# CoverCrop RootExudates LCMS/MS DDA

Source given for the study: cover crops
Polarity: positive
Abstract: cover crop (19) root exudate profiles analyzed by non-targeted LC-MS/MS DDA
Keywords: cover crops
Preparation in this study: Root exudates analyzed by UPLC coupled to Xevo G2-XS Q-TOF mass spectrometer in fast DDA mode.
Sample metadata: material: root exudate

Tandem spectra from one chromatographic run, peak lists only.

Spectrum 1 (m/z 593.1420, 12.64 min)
355.071 999
267.002 330
221.086 299
281.056 217
451.401 169
449.341 124
494.207 107
575.385 105
411.203 103
411.161 99

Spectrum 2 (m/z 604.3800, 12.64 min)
333.198 999
349.292 999
378.185 704
95.084 681
221.015 568
292.192 568
287.886 545
393.993 545
323.255 522
437.230 522

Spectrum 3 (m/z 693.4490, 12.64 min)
693.456 999
635.153 45
396.281 42
633.155 42
519.372 35
635.132 33
636.145 31
625.804 20
634.159 19
540.188 19

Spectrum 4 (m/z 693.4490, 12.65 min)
693.458 999
523.292 32
635.157 30
636.153 23
649.107 19
243.948 18
505.352 18
516.246 18
119.049 17
409.178 17

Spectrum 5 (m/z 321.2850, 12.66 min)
281.052 999
265.027 337
163.151 263
95.084 241
81.073 237
247.251 214
79.057 199
121.106 179
109.100 175
83.085 172

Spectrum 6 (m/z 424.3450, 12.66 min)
210.150 999
128.071 417
100.078 133
100.084 126
182.154 118
211.153 115
110.060 95
111.042 93
384.310 78
71.089 77

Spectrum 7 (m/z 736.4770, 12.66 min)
221.125 999
370.218 693
610.983 693
281.250 673
165.099 571
696.966 571
484.359 550
499.334 530
351.224 489
597.496 489

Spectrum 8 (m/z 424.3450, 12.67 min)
210.146 999
128.069 480
210.157 416
182.156 346
128.081 211
210.164 179
211.151 150
229.161 120
112.047 111
183.158 108

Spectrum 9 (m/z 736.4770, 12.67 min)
736.486 999
603.163 186
719.488 143
245.116 116
477.045 94
701.364 85
636.898 79
464.859 76
388.249 73
609.300 73

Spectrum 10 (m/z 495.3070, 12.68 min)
383.204 999
271.080 83
384.223 50
282.090 47
283.168 38
337.207 37
133.091 37
384.204 36
121.111 32
323.177 30

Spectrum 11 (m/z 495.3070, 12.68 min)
383.206 999
384.211 159
271.083 49
455.354 35
337.224 31
393.264 31
83.090 26
271.073 25
383.158 24
327.134 23

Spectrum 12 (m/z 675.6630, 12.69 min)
338.344 999
339.357 176
321.314 125
339.342 120
303.310 63
181.157 40
643.430 38
321.329 37
127.151 36
641.957 34

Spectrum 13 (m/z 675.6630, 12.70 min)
338.342 999
339.342 223
321.316 209
338.367 89
303.298 71
114.093 67
93.073 57
149.128 57
109.101 54
167.144 48

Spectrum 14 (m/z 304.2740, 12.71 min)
91.056 999
246.184 377
94.079 295
91.050 246
265.167 246
287.273 221
161.014 205
105.066 196
178.204 188
265.071 188

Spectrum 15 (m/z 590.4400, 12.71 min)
590.435 999
299.178 184
482.919 139
573.530 128
335.175 115
327.249 111
406.982 97
101.058 90
464.237 90
321.137 87

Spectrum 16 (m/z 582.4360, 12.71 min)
252.196 999
152.108 897
564.464 433
565.467 294
170.121 232
554.334 202
467.046 199
313.278 152
314.293 126
270.210 120

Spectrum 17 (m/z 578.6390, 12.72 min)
282.269 999
190.084 969
449.719 764
462.989 764
456.301 676
482.247 676
538.374 676
294.047 617
514.316 617
159.143 587

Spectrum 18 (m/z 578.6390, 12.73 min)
259.109 999
301.077 890
157.093 825
536.372 695
142.878 673
488.169 673
445.259 564
166.153 543
307.223 543
502.303 543

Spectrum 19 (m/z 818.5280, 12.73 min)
818.528 999
287.096 126
503.300 86
585.615 53
568.505 30
342.935 29
801.246 28
773.447 26
613.536 21
782.404 21

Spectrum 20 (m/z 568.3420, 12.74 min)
287.235 999
376.366 640
177.117 593
126.984 546
409.195 468
527.292 453
328.211 406
424.280 375
533.416 375
441.076 359

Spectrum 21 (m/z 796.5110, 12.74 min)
796.515 999
525.400 44
663.253 37
277.099 26
184.085 24
219.169 21
300.155 21
171.105 20
782.956 20
681.934 19

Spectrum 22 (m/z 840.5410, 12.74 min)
425.279 999
327.273 741
711.983 629
757.984 532
782.469 516
800.933 419
195.138 403
318.803 403
832.768 370
657.869 338

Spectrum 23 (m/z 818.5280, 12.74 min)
818.531 999
547.564 39
602.650 31
804.726 24
555.373 22
620.455 22
670.742 21
774.452 18
350.964 17
614.499 17

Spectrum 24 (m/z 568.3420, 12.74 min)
231.043 999
235.133 731
443.096 678
443.337 500
527.306 500
523.275 464
403.977 446
415.086 446
259.092 410
317.132 410

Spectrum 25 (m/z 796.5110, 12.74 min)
796.516 999
597.389 51
769.518 29
758.493 23
496.388 21
487.337 20
614.309 20
747.459 18
485.386 17
629.018 17

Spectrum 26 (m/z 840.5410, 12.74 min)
840.534 999
833.102 157
660.824 65
782.459 65
288.166 63
656.258 56
497.154 51
781.540 46
463.286 43
542.286 43

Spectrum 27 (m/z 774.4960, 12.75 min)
774.503 999
172.182 40
379.260 39
161.131 32
622.963 21
446.692 19
481.356 18
571.293 18
761.036 18
547.329 17

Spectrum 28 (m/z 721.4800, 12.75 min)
721.476 999
182.905 107
506.372 94
117.096 78
413.269 78
568.231 78
663.343 74
184.069 71
483.377 68
677.469 68

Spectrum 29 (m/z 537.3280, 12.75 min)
497.276 999
537.328 272
363.171 157
517.354 149
271.054 141
406.398 109
520.339 109
435.205 105
348.116 96
493.330 96

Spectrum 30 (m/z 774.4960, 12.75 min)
774.498 999
756.151 12
429.290 10
701.468 10
426.303 10
545.855 9
305.069 8
518.111 8
619.432 7
711.714 7

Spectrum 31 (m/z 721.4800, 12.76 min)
264.173 999
265.136 702
601.305 659
545.376 638
598.457 595
542.958 574
353.220 510
500.426 468
703.438 446
95.090 425

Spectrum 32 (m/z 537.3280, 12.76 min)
497.275 999
496.297 498
498.290 320
115.060 249
441.220 249
497.297 223
241.010 199
535.386 199
335.148 171
423.413 171

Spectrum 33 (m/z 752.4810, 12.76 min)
752.488 999
689.560 13
243.161 12
233.166 12
161.150 11
575.925 11
711.368 10
707.507 9
738.833 9
468.197 8

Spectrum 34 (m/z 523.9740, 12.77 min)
191.185 999
448.272 599
133.091 412
256.267 387
523.976 300
371.154 287
135.121 250
436.947 250
483.338 250
138.100 237

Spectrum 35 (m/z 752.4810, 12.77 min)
752.487 999
116.037 14
717.382 12
602.169 11
381.205 10
227.128 10
737.801 8
360.975 8
709.480 8
375.034 8

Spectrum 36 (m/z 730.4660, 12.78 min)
730.475 999
465.516 10
535.017 9
660.453 8
567.137 7
177.111 7
691.534 7
616.511 7
648.963 6
454.251 6

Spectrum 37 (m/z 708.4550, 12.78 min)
708.464 999
636.512 19
413.274 16
421.040 13
639.357 11
409.963 10
580.075 7
625.646 6
578.918 6
171.095 6

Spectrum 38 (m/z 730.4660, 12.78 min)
730.476 999
595.686 6

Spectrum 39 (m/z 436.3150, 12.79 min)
149.028 999
149.020 486
100.114 82
172.053 61
271.007 56
150.029 49
337.273 49
173.045 47
275.277 41
97.073 40

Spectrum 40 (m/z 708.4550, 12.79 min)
463.996 999
102.065 636
678.864 560
663.456 530
527.341 500
512.805 484
296.266 469
499.072 469
598.099 469
497.406 424

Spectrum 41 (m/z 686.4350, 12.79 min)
670.458 999
596.937 343
565.934 293
517.827 272
370.275 262
199.127 242
539.384 242
193.113 222
454.485 222
605.961 222

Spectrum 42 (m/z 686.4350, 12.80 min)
634.712 999
510.497 699
649.077 582
295.197 533

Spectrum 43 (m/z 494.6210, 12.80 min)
133.087 999
180.108 951
427.200 951
453.334 777
414.332 745
415.330 713
238.158 539
199.137 428
120.086 412
287.145 412

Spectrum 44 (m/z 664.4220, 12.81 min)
281.256 999
627.438 942
181.089 856
565.377 828
553.278 743
583.981 657
123.112 628
183.100 628
256.191 599
409.245 599

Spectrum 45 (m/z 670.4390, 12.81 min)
192.130 999
631.189 585
651.080 463
480.285 390
529.299 378
359.315 341
378.964 305
627.622 292
598.962 268
298.073 256

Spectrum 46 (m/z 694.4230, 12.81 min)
694.433 999
341.353 47
664.949 43
415.123 34
665.445 29
534.307 28
665.410 26
389.210 25
448.717 25
664.412 25

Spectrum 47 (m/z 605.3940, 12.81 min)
605.402 999
405.157 109
406.051 66
521.317 66
390.300 64
293.156 60
406.222 60
445.513 60
569.316 56
233.999 54

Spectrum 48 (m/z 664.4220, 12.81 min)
624.404 999
602.401 656
506.125 566
133.084 551

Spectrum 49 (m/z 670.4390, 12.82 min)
635.510 999
636.468 960
145.094 686
359.216 588
438.806 548
627.494 548
642.925 509
448.223 490
172.926 451
513.215 451

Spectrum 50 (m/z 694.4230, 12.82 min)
597.501 999
342.293 705
419.198 705
352.993 647
664.936 588
351.121 529
191.186 490
471.228 490
586.464 490
142.120 451

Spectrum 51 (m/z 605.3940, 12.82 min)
605.386 999
565.446 980
349.168 822
475.342 787
389.260 735
438.256 718
126.109 665
230.122 578
335.222 525
545.461 525

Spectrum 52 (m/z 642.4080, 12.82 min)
550.861 999
520.911 481
107.088 436

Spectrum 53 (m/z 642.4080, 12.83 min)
168.073 999

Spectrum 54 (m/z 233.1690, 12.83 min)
151.125 999
69.043 198
233.166 118
219.082 83
215.110 80
149.068 62
69.053 56
143.063 56
131.085 53
188.104 53

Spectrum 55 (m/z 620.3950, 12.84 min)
603.458 999
486.093 924
538.211 641
117.089 552
548.370 522
383.315 492
558.564 447
380.390 388
603.322 388

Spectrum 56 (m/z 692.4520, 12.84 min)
664.935 999
414.506 465
552.518 453
595.485 453
664.429 418
590.308 325
553.517 314
263.253 302
301.078 302
455.134 267

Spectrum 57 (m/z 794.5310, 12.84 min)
794.534 999
664.462 77
653.323 35
768.201 32
391.157 29
703.375 28
695.197 27
391.011 26
108.086 25
186.132 25

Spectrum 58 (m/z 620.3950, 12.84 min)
341.277 999
242.058 380

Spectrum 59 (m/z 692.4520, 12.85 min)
664.940 999
664.443 622
551.498 606
620.946 516
326.324 442
343.078 270
481.236 270
595.457 213
675.431 213
205.150 205

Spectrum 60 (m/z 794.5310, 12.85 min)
794.531 999
556.378 43
668.494 42
620.429 37
439.278 34
500.433 30
712.988 30
297.961 29
368.836 29
609.320 27
